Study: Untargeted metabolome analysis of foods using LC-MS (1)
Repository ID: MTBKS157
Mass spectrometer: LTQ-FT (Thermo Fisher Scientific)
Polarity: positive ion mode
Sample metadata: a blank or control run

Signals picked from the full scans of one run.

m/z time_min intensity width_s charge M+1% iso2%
690.553 24.39 4.3e3 25 - - -
325.210 24.51 2.4e3 32 - - -
613.845 24.59 4.2e3 16 - - -
789.220 24.59 2.9e3 12 - - -
552.466 24.59 2.7e3 7 - - -
613.806 24.74 3.4e3 16 - - -
690.525 24.78 3.1e3 12 - - -
552.432 24.78 2.3e3 21 - - -
424.957 24.82 2.3e3 76 - - -
195.087 25.01 2.6e3 43 - - -
789.202 25.05 3.3e3 24 - - -
613.835 25.08 3.9e3 39 - - -
287.221 25.16 2.6e3 28 - - -
690.533 25.19 4.1e3 11 - - -
613.813 25.19 3.8e3 17 - - -
789.177 25.19 2.8e3 9 - - -
552.430 25.19 2.4e3 13 - - -
436.341 25.30 3.5e3 291 - - -
613.850 25.34 4.6e3 6 - - -
789.227 25.34 3.1e3 21 - - -
325.210 25.34 2.8e3 19 - - -
394.623 25.34 2.6e3 14 - - -
424.977 25.34 2.3e3 8 - - -
249.206 25.41 2.5e3 25 1 20 -
552.453 25.41 2.5e3 20 - - -
690.522 25.47 3.6e3 12 - - -
613.797 25.47 3.4e3 10 - - -
789.162 25.47 2.8e3 8 - - -
613.823 25.54 4.1e3 45 - - -
690.569 25.60 4.5e3 14 - - -
789.219 25.60 2.9e3 10 - - -
552.461 25.60 2.7e3 14 - - -
690.536 25.67 4.1e3 14 - - -
613.812 25.67 3.7e3 14 - - -
613.833 25.89 4.1e3 20 - - -
690.557 25.89 4.1e3 22 - - -
789.196 25.89 2.9e3 24 - - -
552.449 25.89 2.9e3 28 - - -
195.087 25.89 2.5e3 47 - - -
249.206 26.06 2.9e3 69 - - -
